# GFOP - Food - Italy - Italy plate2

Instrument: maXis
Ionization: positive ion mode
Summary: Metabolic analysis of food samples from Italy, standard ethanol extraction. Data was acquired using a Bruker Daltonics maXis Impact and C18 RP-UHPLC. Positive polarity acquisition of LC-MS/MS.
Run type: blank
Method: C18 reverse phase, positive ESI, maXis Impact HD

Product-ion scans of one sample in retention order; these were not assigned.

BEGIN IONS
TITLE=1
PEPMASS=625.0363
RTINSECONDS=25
393.970 2
413.977 2
455.988 3
475.992 3
477.988 5
540.006 13
558.017 5
622.029 100
623.032 19
END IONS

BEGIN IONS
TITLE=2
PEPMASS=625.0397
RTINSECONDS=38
393.970 2
455.986 2
475.994 3
477.989 4
540.006 12
558.016 4
622.029 100
623.032 19
END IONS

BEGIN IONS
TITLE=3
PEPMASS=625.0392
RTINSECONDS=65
393.970 2
475.994 3
477.990 4
540.006 11
558.016 4
622.029 100
623.033 18
END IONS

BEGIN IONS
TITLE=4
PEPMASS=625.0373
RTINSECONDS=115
393.970 3
455.988 2
475.995 3
477.989 5
540.006 12
558.017 5
622.029 100
623.032 18
END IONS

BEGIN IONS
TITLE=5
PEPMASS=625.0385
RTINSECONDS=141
393.970 2
475.993 3
477.990 4
540.006 12
558.017 4
622.029 100
623.032 18
END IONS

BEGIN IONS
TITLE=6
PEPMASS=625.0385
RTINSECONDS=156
475.993 3
477.989 4
540.006 11
558.016 4
622.029 100
623.032 17
END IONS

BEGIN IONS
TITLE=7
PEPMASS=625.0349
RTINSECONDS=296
393.971 2
455.987 2
475.993 2
477.990 4
540.006 12
558.016 4
622.029 100
623.032 20
END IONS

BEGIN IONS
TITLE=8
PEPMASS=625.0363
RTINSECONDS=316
393.971 2
455.988 2
475.992 2
477.990 4
540.006 11
558.017 4
622.029 100
623.032 19
END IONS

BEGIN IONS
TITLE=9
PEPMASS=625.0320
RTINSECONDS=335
393.969 2
455.989 2
475.993 3
477.989 5
540.006 11
558.016 4
622.029 100
623.032 19
END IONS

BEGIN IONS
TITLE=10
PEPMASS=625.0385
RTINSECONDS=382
393.971 2
455.987 2
475.992 3
477.989 4
540.007 11
558.015 4
622.029 100
623.032 18
END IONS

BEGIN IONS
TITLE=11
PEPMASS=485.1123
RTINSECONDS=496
223.062 6
225.062 13
227.041 10
281.054 4
299.061 7
301.060 15
485.111 100
END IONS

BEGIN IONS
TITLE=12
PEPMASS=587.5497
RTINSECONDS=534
558.008 3
587.549 100
END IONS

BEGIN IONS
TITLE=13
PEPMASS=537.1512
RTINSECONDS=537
73.047 10
91.059 7
149.046 2
167.055 7
207.033 5
223.064 60
224.065 14
225.043 42
226.046 6
227.040 3
266.998 16
268.000 3
268.983 4
281.050 12
282.052 5
283.025 2
285.010 75
286.010 20
287.009 15
297.082 8
299.062 58
300.063 27
301.059 10
302.055 3
303.022 6
304.019 3
339.039 3
355.071 100
356.071 36
357.072 19
358.070 3
359.029 8
360.027 3
371.102 20
372.103 5
373.090 6
END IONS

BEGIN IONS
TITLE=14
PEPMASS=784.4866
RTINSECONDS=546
184.073 100
185.078 13
448.223 4
461.205 16
462.222 4
479.221 4
784.485 90
END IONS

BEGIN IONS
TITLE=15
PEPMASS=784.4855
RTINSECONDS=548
184.073 96
185.076 13
461.204 30
462.206 8
479.213 4
781.557 8
784.486 100
END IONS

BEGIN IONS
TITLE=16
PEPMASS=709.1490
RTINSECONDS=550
299.059 5
301.062 7
304.264 12
356.071 7
357.070 8
709.147 100
END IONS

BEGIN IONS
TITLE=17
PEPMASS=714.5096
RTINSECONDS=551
280.262 13
304.262 100
305.265 19
306.280 14
313.274 4
385.234 5
END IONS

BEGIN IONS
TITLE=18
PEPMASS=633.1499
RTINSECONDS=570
73.048 1
91.057 1
149.045 1
223.065 8
224.065 3
225.060 5
226.043 1
227.040 2
268.982 1
281.054 1
283.049 1
285.009 5
286.010 2
287.008 3
297.083 1
299.063 6
300.061 3
301.059 5
302.063 1
343.012 1
355.070 7
356.070 7
357.069 16
358.071 4
359.031 2
359.068 2
360.029 1
361.027 5
362.028 1
371.101 2
372.105 2
373.098 4
374.097 1
431.086 2
447.123 1
633.150 100
END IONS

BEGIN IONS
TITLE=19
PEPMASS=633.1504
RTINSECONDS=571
73.048 2
91.058 1
149.044 1
167.056 2
223.063 11
224.064 5
225.059 7
226.043 2
227.043 3
268.000 1
281.052 2
282.050 1
283.051 1
285.009 5
286.010 3
287.009 6
288.007 2
297.090 1
299.063 10
300.062 4
301.060 7
302.061 2
355.072 9
356.072 9
357.067 17
358.070 4
359.029 3
359.070 1
360.025 2
361.026 5
362.028 1
372.103 1
373.098 4
374.093 2
431.090 2
633.150 100
END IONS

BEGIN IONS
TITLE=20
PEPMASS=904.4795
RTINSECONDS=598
289.985 4
303.987 6
305.980 100
306.980 22
307.987 6
326.062 3
600.497 3
603.537 39
604.541 13
605.549 4
822.569 3
902.506 3
904.476 57
END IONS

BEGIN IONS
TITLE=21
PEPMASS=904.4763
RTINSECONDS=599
102.092 3
188.089 4
246.911 3
283.999 3
289.983 5
303.987 8
305.981 100
306.982 22
307.978 6
599.501 4
600.498 3
603.535 26
604.538 7
822.549 5
901.718 4
902.482 4
904.476 47
END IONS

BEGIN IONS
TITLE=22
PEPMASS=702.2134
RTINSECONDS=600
73.047 4
91.058 3
149.044 5
167.055 10
184.073 5
223.064 47
224.064 8
225.044 14
226.043 3
267.001 6
281.051 10
285.010 29
286.011 6
287.011 3
297.083 9
298.084 3
299.062 54
300.062 12
301.060 8
303.022 4
341.018 6
355.070 100
356.071 36
357.068 19
358.069 3
359.028 39
360.029 14
361.027 10
371.101 32
372.103 9
373.090 7
374.083 3
429.089 25
430.090 11
431.086 5
445.120 8
END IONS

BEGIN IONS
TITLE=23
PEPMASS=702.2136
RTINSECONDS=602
149.045 12
167.057 12
184.074 39
223.062 46
224.067 19
225.042 29
226.048 6
227.036 7
281.050 10
285.009 52
286.008 18
297.084 12
299.059 63
300.062 14
301.059 15
303.019 6
306.277 9
307.278 5
341.019 10
355.070 100
356.073 36
357.069 16
359.030 67
360.031 16
361.030 15
371.100 24
372.104 10
373.086 9
429.087 24
430.084 7
431.088 13
445.119 6
600.509 15
601.509 10
604.539 7
END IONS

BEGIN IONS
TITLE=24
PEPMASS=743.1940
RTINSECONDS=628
147.065 6
149.044 27
167.056 37
168.057 5
221.084 7
225.042 26
226.045 6
239.095 35
240.094 8
241.093 5
281.051 15
285.005 9
299.062 100
300.063 26
301.058 15
306.280 65
307.282 21
337.276 4
341.018 10
342.019 5
344.978 21
355.069 23
356.065 5
359.029 51
360.027 13
361.029 10
415.038 29
416.038 9
417.030 10
418.032 4
429.088 12
430.092 4
475.006 5
503.108 4
601.519 5
741.441 10
END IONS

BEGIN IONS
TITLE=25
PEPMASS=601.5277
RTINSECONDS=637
600.506 5
601.529 100
END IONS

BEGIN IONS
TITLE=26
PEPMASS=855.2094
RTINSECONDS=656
149.045 3
167.056 2
223.064 8
224.063 3
225.047 4
281.046 1
285.011 7
286.013 3
287.007 3
297.084 2
299.064 7
300.065 8
301.057 6
341.018 2
355.069 22
356.069 17
357.069 15
358.066 6
359.031 8
359.065 3
360.032 5
361.027 7
362.032 2
371.102 7
372.098 7
373.093 5
374.099 2
429.087 3
430.090 4
431.085 6
432.088 3
446.115 1
447.116 2
685.541 9
686.539 3
855.208 100
END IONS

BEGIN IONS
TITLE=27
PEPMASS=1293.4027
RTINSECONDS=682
307.263 11
308.269 4
309.277 48
310.283 8
1290.921 2
1291.415 4
1293.402 100
END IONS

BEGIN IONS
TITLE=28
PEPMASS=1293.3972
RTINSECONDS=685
265.255 2
283.260 2
307.261 7
308.263 2
309.279 38
310.282 7
1210.859 2
1290.411 3
1290.940 5
1291.415 5
1293.399 100
END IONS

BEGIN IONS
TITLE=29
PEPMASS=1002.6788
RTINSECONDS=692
309.280 24
310.282 7
1001.022 4
1002.681 100
END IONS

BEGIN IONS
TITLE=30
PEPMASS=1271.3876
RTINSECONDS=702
307.266 9
309.280 28
310.284 9
1267.390 8
1267.882 15
1268.383 11
1268.825 4
1268.911 9
1271.389 100
END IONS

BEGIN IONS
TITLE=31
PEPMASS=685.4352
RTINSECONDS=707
685.436 100
END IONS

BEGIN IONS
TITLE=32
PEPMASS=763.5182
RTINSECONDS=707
59.060 4
101.071 100
102.073 6
426.240 4
457.231 11
459.248 6
760.489 10
761.480 5
END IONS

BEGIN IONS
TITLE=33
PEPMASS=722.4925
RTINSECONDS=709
495.264 9
496.269 3
551.331 18
552.328 6
600.505 3
607.393 11
608.388 4
621.478 3
622.492 3
663.452 8
664.450 3
685.434 100
686.436 22
704.448 2
END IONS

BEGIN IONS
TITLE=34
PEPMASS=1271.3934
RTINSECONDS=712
307.261 5
309.278 17
310.278 4
1266.888 2
1267.384 7
1267.890 14
1268.392 5
1268.901 4
1269.397 4
1269.858 3
1271.388 100
END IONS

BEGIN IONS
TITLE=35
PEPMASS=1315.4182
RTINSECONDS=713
309.281 16
310.281 3
1292.888 2
1312.446 2
1313.870 2
1315.414 100
END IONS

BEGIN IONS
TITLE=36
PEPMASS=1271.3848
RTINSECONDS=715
283.266 2
307.264 7
309.279 19
310.280 7
1267.392 7
1267.884 10
1268.390 8
1268.877 5
1269.430 6
1271.389 100
END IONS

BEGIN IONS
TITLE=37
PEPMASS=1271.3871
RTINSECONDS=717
307.267 3
309.279 20
310.283 3
1266.890 2
1267.391 7
1267.888 9
1268.385 4
1268.844 2
1268.905 3
1269.362 2
1269.423 2
1269.874 3
1271.390 100
END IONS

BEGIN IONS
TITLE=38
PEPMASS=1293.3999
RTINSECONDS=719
307.264 4
309.279 17
310.284 3
1290.399 2
1290.912 2
1291.429 3
1293.401 100
END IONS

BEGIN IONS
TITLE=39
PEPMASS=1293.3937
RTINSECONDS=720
307.268 4
309.279 15
310.282 3
559.515 1
1290.422 1
1290.909 3
1291.435 2
1291.821 1
1293.400 100
END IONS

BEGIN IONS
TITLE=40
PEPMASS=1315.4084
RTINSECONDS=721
265.246 2
307.266 3
309.278 15
310.281 3
1315.413 100
END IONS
